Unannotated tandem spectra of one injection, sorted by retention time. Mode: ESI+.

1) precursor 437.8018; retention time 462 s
115.114 6
154.076 4
173.151 16
174.156 4
214.155 10
215.163 6
231.189 4
243.179 4
311.225 4
339.287 12
419.243 4
426.306 11
426.804 18
427.307 7
434.791 8
435.288 8
435.319 8
437.798 100

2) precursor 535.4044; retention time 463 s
111.117 9
133.085 8
177.110 7
232.133 6
243.144 6
341.774 6
350.254 6
363.792 8
406.249 6
414.767 6
415.265 11
526.885 59
527.388 34
527.888 14
528.391 14
529.363 29
529.852 9
535.400 100

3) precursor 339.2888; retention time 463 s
95.093 6
156.957 5
163.070 4
258.256 4
305.173 4
319.273 4
324.116 4
324.322 4
337.104 39
339.285 100

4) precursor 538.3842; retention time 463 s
102.067 24
124.080 9
133.082 19
177.106 8
269.283 9
274.185 8
357.337 9
417.233 11
445.376 9
526.882 57
527.384 42
527.897 40
529.862 16
530.372 11
535.399 100
535.901 69
536.401 27
538.378 86

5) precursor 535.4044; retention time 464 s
131.068 9
179.125 9
221.140 8
265.248 7
269.275 7
270.245 8
289.159 7
355.771 8
371.332 7
377.255 7
436.418 8
476.350 8
526.886 51
527.386 36
527.891 13
529.358 10
529.859 21
535.398 100

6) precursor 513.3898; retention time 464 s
124.080 8
133.083 17
157.121 22
177.088 13
215.161 12
233.174 8
264.181 12
274.211 7
502.879 43
503.378 22
503.883 11
504.872 82
505.370 46
505.876 23
507.351 32
507.858 10
511.385 22
513.386 100

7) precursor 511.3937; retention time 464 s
157.120 43
215.165 14
233.180 27
273.205 17
290.722 13
291.220 12
319.739 14
320.244 18
502.875 76
503.376 60
503.877 28
504.871 100
505.372 76
505.869 21
506.383 17
507.352 14
509.378 29
511.387 94

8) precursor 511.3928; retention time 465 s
157.121 35
206.136 13
215.162 27
233.175 11
235.160 11
261.707 16
273.202 10
290.720 12
392.755 10
502.874 100
503.377 48
503.880 26
504.872 75
505.365 41
505.862 15
506.356 14
509.380 13
511.388 73

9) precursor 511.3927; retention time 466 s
117.091 9
157.122 42
175.131 19
206.139 26
215.163 27
233.178 9
261.705 21
262.203 11
290.723 18
291.222 19
293.201 15
502.876 100
503.376 65
503.878 16
504.874 14
505.354 47
505.851 24
511.387 64

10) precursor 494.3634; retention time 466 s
117.090 31
133.084 19
157.120 40
175.133 37
215.163 25
233.173 57
291.215 28
465.334 21
482.859 100
483.358 59
483.863 33
484.364 18
485.339 65
485.837 31
491.335 36
491.370 74
491.873 77
492.367 63

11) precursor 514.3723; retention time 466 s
157.121 47
158.126 12
206.141 11
215.162 17
233.175 14
273.203 12
290.723 13
293.198 12
349.258 12
502.875 49
503.376 100
503.878 23
505.352 44
505.854 34
511.388 28
511.890 42
512.392 14
514.369 62

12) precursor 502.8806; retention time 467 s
115.075 17
117.091 31
157.122 100
175.132 15
206.139 20
215.164 40
233.175 37
235.158 18
262.204 14
264.180 22
273.206 37
290.723 29
291.221 16
320.245 17
331.245 18
405.356 17
427.342 14
502.876 74

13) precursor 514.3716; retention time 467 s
115.074 13
157.121 47
158.127 19
206.139 26
215.163 17
290.723 14
293.200 14
319.745 17
502.876 68
503.376 51
503.878 29
504.379 14
505.353 77
505.855 43
511.388 47
511.890 54
512.392 13
514.367 100

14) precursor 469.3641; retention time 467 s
133.083 10
177.113 12
340.210 15
341.793 6
348.722 12
349.213 7
377.220 7
452.337 11
460.847 100
461.346 40
461.850 22
463.327 56
463.823 43
464.330 17
466.316 14
466.381 7
467.323 9
469.358 45

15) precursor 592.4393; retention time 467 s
133.085 100
239.244 27
287.262 29
364.251 32
431.213 27
439.985 33
458.785 27
484.858 34
583.926 47
584.414 55
584.930 27
587.896 40
588.152 40
588.888 31
589.384 43
589.674 28
589.891 44
590.626 39

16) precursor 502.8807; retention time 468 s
157.122 100
175.130 18
206.137 23
215.163 33
227.126 20
233.177 27
235.160 26
245.135 26
273.204 28
290.722 14
313.272 17
331.244 14
349.259 16
389.290 13
405.354 23
422.384 16
483.363 21
502.877 49

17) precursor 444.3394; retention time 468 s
115.074 17
115.111 14
117.091 35
118.093 19
173.152 43
175.132 53
176.134 17
177.113 14
233.174 100
234.178 15
291.217 42
292.213 16
309.228 15
349.256 16
361.328 14
362.334 19
438.831 44
439.332 26

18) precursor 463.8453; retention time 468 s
115.111 17
173.151 43
214.155 32
231.195 22
243.175 22
272.193 11
272.696 14
301.216 11
301.721 13
383.310 100
384.313 31
445.354 14
449.385 13
452.853 15
453.353 21
455.326 39
455.828 35
463.841 48

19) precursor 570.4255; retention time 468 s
133.086 18
177.109 14
264.837 10
485.246 13
487.261 14
529.275 11
529.318 12
561.915 23
562.408 30
562.909 10
563.382 11
564.388 10
564.878 16
565.627 11
566.139 11
568.470 22
568.609 10
570.420 100

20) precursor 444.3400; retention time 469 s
115.111 31
116.113 14
117.090 88
151.097 12
159.137 10
173.153 55
175.132 100
231.195 12
233.174 63
289.236 10
291.214 52
292.216 11
349.258 26
361.326 22
362.332 14
407.299 11
438.828 14
439.336 12

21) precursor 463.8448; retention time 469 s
115.111 18
173.152 46
185.133 14
214.155 36
231.194 11
233.175 9
243.176 25
272.197 13
289.239 11
383.313 100
384.314 35
452.850 24
453.351 14
455.327 95
455.829 46
456.327 17
456.834 9
463.840 72

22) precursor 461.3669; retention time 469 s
115.110 20
117.090 11
173.153 50
214.154 19
231.193 15
243.174 19
272.195 19
361.331 24
362.333 23
379.358 11
383.313 100
384.315 18
429.287 10
452.850 44
453.350 24
453.850 13
455.325 83
455.828 37

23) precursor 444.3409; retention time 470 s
115.074 10
115.111 75
117.090 84
173.153 100
174.151 9
175.132 93
176.136 10
231.196 10
232.186 8
233.174 85
234.178 10
291.215 38
349.259 22
361.331 13
362.332 12
367.269 8
407.303 11
425.313 7

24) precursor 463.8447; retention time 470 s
115.111 27
117.090 9
173.153 40
185.133 9
214.154 23
231.193 19
243.176 19
272.195 15
301.215 10
330.240 9
383.312 43
384.315 12
452.849 24
453.352 21
455.327 100
455.830 30
456.328 16
463.841 55

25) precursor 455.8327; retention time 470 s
115.110 40
117.090 30
173.153 100
175.131 36
185.133 35
214.154 53
231.194 42
233.174 25
243.174 41
272.195 20
272.698 15
289.236 26
301.217 13
347.281 13
361.330 63
378.357 36
452.846 14
453.853 15

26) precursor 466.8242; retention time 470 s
115.111 12
173.152 38
214.154 18
231.193 12
243.174 18
272.195 14
272.696 12
301.217 12
383.310 10
384.315 10
455.326 49
455.829 45
456.328 32
463.840 39
464.340 32
464.843 14
465.320 12
466.819 100

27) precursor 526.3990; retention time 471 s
133.082 9
210.117 8
245.140 11
339.288 12
392.757 9
485.238 11
507.414 23
511.031 11
517.879 50
517.967 8
518.386 41
518.879 13
520.359 16
520.864 22
523.362 15
524.362 10
524.446 9
526.394 100

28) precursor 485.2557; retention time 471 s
123.116 7
142.088 7
142.936 7
144.932 6
155.097 8
175.124 6
195.123 7
231.195 8
254.135 7
285.791 7
328.180 7
352.132 7
386.303 8
405.287 7
424.292 7
482.365 9
483.370 25
485.251 100

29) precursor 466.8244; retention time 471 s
115.111 10
173.152 21
185.133 10
214.153 19
231.195 6
243.176 13
272.196 10
272.698 4
301.215 5
369.259 6
384.314 4
455.326 36
455.827 29
456.329 11
463.838 23
464.340 30
464.844 6
466.820 100

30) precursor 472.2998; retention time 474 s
105.036 6
173.151 7
191.020 7
199.132 6
207.042 6
209.031 13
229.035 6
247.047 11
249.039 11
249.059 10
295.102 6
305.077 8
307.099 19
308.103 9
351.207 7
465.324 7
466.877 7
472.295 100

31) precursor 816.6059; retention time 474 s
115.114 6
159.139 7
173.151 11
183.036 6
195.057 6
199.132 6
218.185 6
231.196 11
292.172 6
319.149 6
485.261 5
503.254 6
509.235 6
537.846 7
775.552 7
780.034 6
795.284 8
816.604 100

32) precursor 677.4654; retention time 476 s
102.067 3
133.087 4
155.099 4
173.989 3
191.007 4
290.231 3
311.164 3
337.103 9
365.141 6
366.136 5
411.180 3
442.959 4
503.294 4
514.286 3
634.436 4
675.364 4
675.502 8
677.459 100

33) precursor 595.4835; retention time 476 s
111.117 14
117.089 17
133.085 84
175.096 11
177.111 34
178.116 14
221.137 44
225.257 11
269.278 15
313.308 31
314.311 12
327.195 12
357.333 22
371.227 41
372.226 16
507.418 12
551.457 10
595.476 100

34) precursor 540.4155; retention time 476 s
157.122 26
158.124 11
215.161 16
270.713 14
290.724 17
311.293 17
312.294 13
319.750 13
531.894 99
532.398 52
532.898 14
533.406 14
534.374 21
537.332 37
537.836 16
538.334 12
538.857 11
540.410 100

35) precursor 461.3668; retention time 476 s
115.074 9
115.111 25
117.088 13
173.153 46
185.134 9
214.154 25
231.195 16
243.176 16
269.720 12
272.197 20
298.741 22
387.274 8
452.850 66
453.347 31
453.848 12
455.327 100
455.827 30
461.363 10

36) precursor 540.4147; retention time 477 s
115.076 10
117.089 15
157.122 44
215.163 14
216.167 12
233.178 18
264.183 13
291.221 12
311.294 28
312.297 13
331.245 11
461.278 10
531.898 89
532.400 67
532.899 42
534.370 30
534.876 10
540.410 100

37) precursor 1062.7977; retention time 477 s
112.969 2
115.077 2
157.122 4
178.094 2
215.164 2
273.204 3
290.106 2
427.330 3
457.304 2
503.544 2
523.274 2
529.280 3
637.430 2
669.198 2
1025.692 2
1046.771 2
1057.734 2
1062.785 100

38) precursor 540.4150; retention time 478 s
115.076 12
157.121 36
215.164 15
233.175 15
273.202 8
290.723 11
311.292 22
319.746 9
461.277 10
531.896 84
532.398 61
532.899 18
534.373 26
534.875 25
535.383 8
537.371 17
537.871 9
540.410 100

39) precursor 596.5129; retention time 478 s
111.087 3
133.086 7
232.130 3
265.162 5
327.201 5
371.230 5
427.337 5
463.392 6
467.948 4
470.963 4
515.394 4
516.393 6
529.272 4
529.399 4
541.259 3
551.450 15
552.452 5
596.507 100

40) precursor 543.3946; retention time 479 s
117.088 8
157.122 22
215.163 11
233.175 13
235.160 14
293.203 8
531.897 52
532.397 53
532.901 19
533.398 16
534.375 37
534.877 18
535.378 8
540.408 41
540.911 40
541.236 13
541.409 22
543.390 100

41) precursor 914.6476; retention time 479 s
102.067 4
115.074 3
199.084 4
311.293 98
312.295 33
313.296 9
529.274 9
531.310 3
736.930 4
789.993 4
897.612 11
898.607 8
899.650 4
909.654 9
910.651 65
911.653 58
912.648 15
914.637 100

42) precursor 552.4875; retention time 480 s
117.092 3
133.085 5
147.123 3
177.111 4
221.139 4
225.255 4
283.170 4
313.311 4
357.327 3
427.334 8
428.339 4
463.398 4
471.365 8
472.368 3
485.383 4
507.423 17
508.426 8
552.482 100

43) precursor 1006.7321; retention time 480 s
97.101 6
133.083 9
173.154 5
311.294 100
312.297 13
313.293 5
427.334 16
428.339 9
507.293 7
529.287 6
532.387 5
875.564 7
914.279 5
920.613 7
989.689 5
1003.689 8
1003.767 7
1006.723 95

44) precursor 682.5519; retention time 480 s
97.105 2
177.110 9
265.168 3
309.187 2
338.097 3
353.858 2
365.134 2
383.352 3
415.247 4
529.275 2
559.405 3
577.469 3
603.441 4
665.518 28
666.521 14
667.525 3
679.465 2
682.545 100

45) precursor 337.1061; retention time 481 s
129.989 7
187.096 6
195.065 6
211.037 6
319.291 6
337.105 100

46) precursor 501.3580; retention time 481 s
115.111 4
151.098 3
159.139 2
173.152 5
174.141 3
195.121 6
199.098 2
199.118 4
285.274 3
299.228 2
311.293 3
405.355 46
406.360 22
407.371 3
422.388 5
423.390 2
499.367 4
501.353 100

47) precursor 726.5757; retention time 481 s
131.069 7
133.084 7
175.127 7
183.208 7
186.118 8
232.130 7
241.127 8
319.188 7
340.331 9
347.280 7
365.131 11
383.346 8
405.271 9
459.278 9
704.892 8
709.542 27
710.537 9
726.569 100

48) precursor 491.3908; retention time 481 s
115.111 28
117.090 16
173.153 50
185.133 13
214.153 27
231.194 20
243.174 22
269.718 20
272.195 15
298.740 16
301.218 11
327.760 11
481.871 100
482.371 53
482.873 17
484.348 75
484.849 40
485.349 12

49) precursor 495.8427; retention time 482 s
115.111 12
173.152 46
185.133 13
214.154 33
231.195 15
243.174 34
272.196 27
272.695 10
301.216 11
301.719 11
484.347 75
484.849 55
485.348 33
485.851 8
492.860 86
493.362 82
493.864 35
495.839 100

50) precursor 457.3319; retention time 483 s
120.076 6
123.114 7
158.097 7
162.997 7
175.011 9
185.126 7
267.188 8
279.152 8
283.279 7
300.230 6
311.287 12
331.268 7
397.331 15
407.370 6
423.347 6
427.221 7
432.258 8
457.326 100

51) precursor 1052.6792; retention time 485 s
331.213 4
353.293 4
372.156 3
423.216 4
495.342 5
573.310 8
725.929 4
919.596 3
967.693 100
968.693 54
969.697 24
970.689 5
1002.653 4
1052.671 50

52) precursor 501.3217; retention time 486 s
115.110 11
173.154 13
175.134 13
191.021 15
249.063 13
251.162 8
280.182 13
305.087 7
309.091 7
309.201 13
423.191 9
492.335 18
492.835 14
493.335 19
493.835 8
499.349 7
499.812 10
501.318 100

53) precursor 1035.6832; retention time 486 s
231.192 5
249.064 8
431.254 5
501.325 6
504.312 5
573.312 4
619.329 6
693.460 5
875.569 5
967.692 100
968.102 7
968.690 45
969.705 39
970.713 8
971.709 4
985.647 4
1035.682 17

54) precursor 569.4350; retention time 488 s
115.076 5
117.092 6
157.121 12
175.136 8
215.161 7
233.173 7
264.182 5
493.410 13
560.918 42
561.422 30
561.919 10
562.422 5
563.397 10
563.897 8
564.901 5
566.896 5
567.406 4
569.432 100

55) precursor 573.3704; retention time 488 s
117.091 27
157.121 100
158.124 16
177.115 29
206.137 60
215.161 37
235.161 63
264.180 52
283.172 18
284.180 22
293.201 26
331.247 17
371.240 21
447.283 18
493.407 54
545.351 16
563.391 19
564.398 19

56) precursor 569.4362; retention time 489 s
115.075 5
117.091 4
157.121 21
175.134 5
206.140 5
215.162 7
233.174 7
264.178 5
290.722 6
348.762 4
389.293 4
493.406 12
560.917 46
561.421 33
561.920 11
563.395 21
563.898 10
569.431 100

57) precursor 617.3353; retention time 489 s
131.104 4
175.129 5
204.086 3
221.140 3
222.149 4
239.087 9
251.170 3
265.099 6
272.193 3
283.110 3
314.238 3
497.380 15
498.374 4
513.381 6
537.434 10
538.460 6
539.471 4
617.331 100

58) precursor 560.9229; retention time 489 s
115.075 16
157.121 49
175.132 16
206.139 14
215.161 27
234.179 14
262.204 15
273.204 12
290.722 12
291.221 14
293.701 14
319.743 24
322.228 13
348.764 12
390.295 12
553.913 12
559.420 43
560.915 100

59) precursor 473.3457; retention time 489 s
101.097 17
115.073 12
115.111 35
117.090 71
173.114 10
173.152 83
174.153 9
175.131 71
176.133 14
215.175 10
231.155 12
231.192 21
233.172 100
291.216 49
293.225 10
309.228 14
349.256 17
407.299 17

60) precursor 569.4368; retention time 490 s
115.074 5
117.090 8
157.122 26
158.125 5
215.163 13
233.177 9
235.159 5
262.202 5
264.178 6
273.204 4
291.222 4
319.743 5
560.917 43
561.419 43
561.922 9
563.396 15
563.899 12
569.430 100

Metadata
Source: Homo sapiens
MS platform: maXis
Material: skin swab
Data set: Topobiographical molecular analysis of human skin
